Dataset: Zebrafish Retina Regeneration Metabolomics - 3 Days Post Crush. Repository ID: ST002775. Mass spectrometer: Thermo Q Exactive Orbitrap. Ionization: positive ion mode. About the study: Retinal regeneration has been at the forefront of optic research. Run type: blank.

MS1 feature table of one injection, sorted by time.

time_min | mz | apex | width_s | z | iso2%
1.62 | 238.216 | 3.3e4 | 8 | - | -
1.62 | 291.253 | 2.7e4 | 13 | - | -
1.65 | 74.069 | 3.8e4 | 35 | - | -
1.65 | 244.191 | 3.7e4 | 24 | - | -
1.67 | 116.053 | 3.4e4 | 13 | - | -
1.67 | 244.227 | 3.3e4 | 15 | - | -
1.67 | 141.164 | 3.1e4 | 6 | - | -
1.69 | 165.127 | 3.9e4 | 21 | - | -
1.69 | 214.188 | 3.9e4 | 32 | - | -
1.69 | 269.174 | 3.3e4 | 10 | - | -
1.69 | 198.160 | 3.2e4 | 15 | - | -
1.69 | 138.091 | 3.1e4 | 7 | - | -
1.72 | 271.226 | 3.7e4 | 15 | - | -
1.72 | 191.147 | 3.7e4 | 24 | - | -
1.72 | 182.154 | 3.2e4 | 6 | - | -
1.72 | 121.065 | 2.8e4 | 19 | - | -
1.74 | 198.222 | 3.6e4 | 35 | - | -
1.76 | 310.235 | 3.4e4 | 12 | - | -
1.76 | 138.103 | 2.9e4 | 12 | - | -
1.77 | 72.081 | 3.8e4 | 47 | - | -
1.77 | 81.018 | 3.1e4 | 31 | - | -
1.79 | 240.232 | 3.6e4 | 10 | - | -
1.79 | 99.117 | 2.9e4 | 9 | - | -
1.81 | 179.143 | 3.7e4 | 40 | - | -
1.81 | 512.415 | 3.3e4 | 9 | - | -
1.83 | 183.174 | 3.6e4 | 87 | - | -
1.83 | 142.086 | 3.5e4 | 36 | - | -
1.84 | 97.065 | 3.9e4 | 66 | - | -
1.84 | 269.247 | 3.0e4 | 8 | - | -
1.84 | 137.060 | 2.8e4 | 8 | - | -
1.84 | 108.083 | 2.7e4 | 9 | - | -
1.86 | 129.055 | 4.3e4 | 107 | - | -
1.86 | 199.133 | 4.0e4 | 29 | - | -
1.86 | 254.211 | 3.9e4 | 75 | - | -
1.86 | 333.334 | 3.8e4 | 12 | - | -
1.86 | 205.159 | 3.5e4 | 26 | - | -
1.86 | 212.100 | 3.3e4 | 15 | - | -
1.86 | 170.154 | 2.9e4 | 20 | - | -
1.88 | 125.084 | 4.2e4 | 25 | - | -
1.88 | 200.201 | 3.6e4 | 47 | - | -
1.88 | 297.240 | 3.6e4 | 21 | - | -
1.88 | 240.131 | 3.4e4 | 25 | - | -
1.91 | 172.097 | 3.4e4 | 25 | - | -
1.91 | 207.123 | 3.3e4 | 19 | - | -
1.91 | 200.164 | 3.1e4 | 12 | - | -
1.93 | 309.203 | 4.6e4 | 69 | - | -
1.93 | 177.112 | 4.3e4 | 48 | - | -
1.93 | 306.300 | 3.9e4 | 71 | - | -
1.93 | 77.039 | 3.1e4 | 14 | - | -
1.93 | 441.329 | 2.8e4 | 7 | - | -
1.95 | 106.065 | 3.4e4 | 8 | - | -
1.95 | 366.040 | 3.4e4 | 37 | - | -
1.96 | 121.065 | 4.2e4 | 12 | - | -
1.96 | 328.011 | 3.8e4 | 22 | - | -
1.96 | 138.103 | 2.8e4 | 8 | - | -
1.98 | 185.117 | 6.1e4 | 8 | - | -
1.98 | 190.902 | 5.1e4 | 67 | - | -
1.98 | 150.091 | 3.1e4 | 7 | - | -
1.98 | 338.230 | 3.0e4 | 22 | - | -
2.00 | 244.191 | 3.9e4 | 19 | - | -
2.00 | 178.123 | 3.4e4 | 9 | - | -
2.00 | 393.291 | 3.2e4 | 6 | - | -
2.02 | 171.063 | 6.0e4 | 15 | - | -
2.02 | 195.110 | 3.5e4 | 25 | - | -
2.02 | 96.922 | 3.4e4 | 48 | - | -
2.02 | 99.044 | 3.0e4 | 7 | - | -
2.03 | 215.164 | 4.1e4 | 92 | - | -
2.03 | 316.321 | 4.0e4 | 17 | - | -
2.03 | 293.196 | 3.7e4 | 13 | - | -
2.03 | 302.269 | 3.4e4 | 55 | - | -
2.05 | 123.044 | 3.2e4 | 18 | - | -
2.05 | 187.096 | 3.1e4 | 14 | - | -
2.07 | 122.105 | 3.7e4 | 7 | - | -
2.07 | 371.315 | 3.0e4 | 6 | - | -
2.07 | 114.111 | 2.7e4 | 22 | - | -
2.09 | 333.334 | 4.2e4 | 15 | - | -
2.09 | 122.084 | 3.3e4 | 10 | - | -
2.09 | 196.170 | 3.1e4 | 7 | - | -
2.09 | 213.148 | 3.1e4 | 8 | - | -
2.10 | 204.138 | 3.2e4 | 9 | - | -
2.12 | 187.133 | 3.6e4 | 13 | - | -
2.12 | 217.159 | 3.1e4 | 15 | - | -
2.14 | 177.127 | 4.0e4 | 45 | - | -
2.14 | 212.164 | 2.6e4 | 13 | - | -
2.16 | 357.147 | 4.8e4 | 101 | - | -
2.16 | 306.272 | 3.5e4 | 21 | - | -
2.16 | 140.107 | 2.8e4 | 5 | - | -
2.17 | 200.164 | 3.9e4 | 22 | - | -
2.19 | 158.118 | 3.7e4 | 15 | - | -
2.19 | 436.254 | 2.7e4 | 15 | - | -
2.21 | 107.049 | 3.5e4 | 20 | - | -
2.21 | 201.123 | 3.4e4 | 16 | - | -
2.21 | 77.039 | 3.3e4 | 37 | - | -
2.23 | 131.070 | 3.9e4 | 5 | - | -
2.23 | 126.111 | 3.7e4 | 25 | - | -
2.23 | 190.902 | 3.3e4 | 10 | - | -
2.23 | 244.227 | 3.3e4 | 5 | - | -
2.24 | 251.200 | 3.2e4 | 18 | - | -
2.26 | 293.196 | 4.2e4 | 24 | - | -
2.26 | 165.127 | 3.4e4 | 6 | - | -
